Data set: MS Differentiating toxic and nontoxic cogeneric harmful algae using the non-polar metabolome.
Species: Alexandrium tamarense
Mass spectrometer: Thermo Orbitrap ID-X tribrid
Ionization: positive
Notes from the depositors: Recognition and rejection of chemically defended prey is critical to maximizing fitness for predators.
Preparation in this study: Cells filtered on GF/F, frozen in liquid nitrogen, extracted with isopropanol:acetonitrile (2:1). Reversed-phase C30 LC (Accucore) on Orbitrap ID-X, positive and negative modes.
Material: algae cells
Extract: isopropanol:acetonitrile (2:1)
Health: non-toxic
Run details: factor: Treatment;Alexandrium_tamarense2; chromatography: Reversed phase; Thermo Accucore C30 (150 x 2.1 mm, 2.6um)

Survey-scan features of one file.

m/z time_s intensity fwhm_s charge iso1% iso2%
800.617 309 9.8e5 5 1 48 17
735.661 309 3.0e6 6 1 50 13
704.605 309 9.3e5 2 - - -
684.203 310 3.8e6 4 1 47 31
703.602 310 2.4e6 5 1 46 -
717.618 310 1.7e6 4 1 45 13
661.555 310 1.7e6 4 1 46 10
606.546 310 7.9e5 7 1 43 -
616.497 311 2.9e6 5 1 37 7
693.578 311 1.3e6 4 1 45 10
789.543 311 1.2e6 4 1 54 20
812.619 311 1.1e6 4 1 66 16
587.465 311 7.5e5 4 1 31 -
582.509 312 1.0e6 4 1 43 -
761.677 313 2.6e6 7 1 50 18
1056.786 313 2.5e6 4 1 80 32
1070.802 313 1.9e6 4 1 70 30
741.575 313 1.7e6 4 1 45 11
1014.739 313 1.6e6 4 1 70 25
629.523 313 1.0e6 4 1 48 -
720.662 313 9.2e5 9 1 57 -
652.599 313 7.8e5 4 1 42 -
655.539 314 2.2e6 7 1 39 12
882.625 314 1.0e6 6 1 71 26
678.614 314 1.8e6 8 1 41 16
590.514 315 5.2e6 12 1 40 -
986.708 315 3.7e6 5 1 70 28
624.640 315 1.8e6 5 1 44 13
607.541 315 1.6e6 6 - - -
638.656 315 1.6e6 6 1 47 -
567.438 315 1.3e6 10 1 38 -
566.514 315 1.1e6 4 1 35 -
582.593 315 8.8e5 4 1 32 -
762.567 315 7.5e5 4 1 49 -
537.535 315 5.1e6 4 1 41 8
636.556 315 4.9e6 5 1 37 9
538.483 315 1.9e6 4 1 32 8
1010.708 315 1.9e6 4 1 68 23
521.457 315 1.5e6 4 1 32 -
794.591 315 1.4e6 4 1 51 10
642.513 315 9.6e5 6 1 31 -
1068.669 315 9.6e5 4 1 82 30
900.672 315 7.4e5 6 1 71 24
573.488 316 5.2e6 4 1 44 10
1199.016 316 2.4e6 4 1 88 32
290.220 316 2.2e6 5 1 11 -
257.190 316 2.0e6 5 1 19 -
313.274 316 1.9e6 4 1 22 -
335.258 316 1.8e6 4 1 21 -
239.179 316 1.5e6 4 - - -
629.454 316 1.3e6 5 1 43 11
578.514 316 8.0e5 5 1 39 -
681.468 316 8.4e5 6 1 38 -
874.677 316 7.4e5 4 1 79 -
588.499 316 7.4e5 4 1 36 -
792.575 318 4.4e6 5 1 49 15
624.556 318 2.1e6 4 1 44 11
780.578 318 9.4e5 5 1 58 -
659.572 318 4.9e6 5 1 40 9
799.605 318 1.4e6 4 - - -
532.439 319 4.6e6 4 1 34 4
908.530 319 3.3e6 5 - - -
560.471 319 2.5e6 4 1 39 -
515.413 319 2.0e6 4 1 36 -
912.538 319 1.8e6 4 1 36 11
704.630 319 1.2e6 6 1 51 -
537.395 319 9.7e5 4 1 36 -
1522.011 319 9.5e5 4 1 117 54
746.677 319 8.2e5 6 1 51 -
996.642 319 4.6e6 4 1 78 21
1088.834 319 2.2e6 5 1 68 27
1010.658 319 1.9e6 4 1 90 26
1229.987 319 1.8e6 3 1 71 36
617.514 319 1.1e6 4 1 29 -
602.518 319 8.6e5 3 1 39 -
599.504 319 8.5e5 4 1 37 -
639.496 320 3.6e6 4 1 43 11
931.520 320 1.6e6 4 1 79 26
681.554 320 1.0e6 6 1 49 14
662.572 320 9.5e5 4 1 41 -
954.595 320 7.8e5 4 1 78 21
788.619 321 8.8e5 4 1 46 -
1280.003 321 8.4e5 3 1 88 33
765.543 321 7.1e5 5 - - -
632.561 322 3.0e6 11 1 54 12
646.577 322 1.2e6 4 1 58 -
564.535 322 9.9e5 5 1 45 -
951.690 322 8.1e5 17 - - -
627.640 322 7.9e5 4 1 55 -
719.594 323 2.3e6 5 1 44 -
613.624 323 1.6e6 4 1 42 -
680.473 323 8.5e5 7 - - -
735.661 324 1.8e6 4 1 60 -
685.551 324 1.1e6 3 - - -
731.484 324 8.0e5 6 - - -
1189.008 324 7.1e5 4 1 79 -
623.504 324 5.3e6 4 1 44 12
924.693 324 1.5e6 6 1 57 18
311.237 324 1.1e6 7 - - -
949.675 324 9.1e5 9 - - -
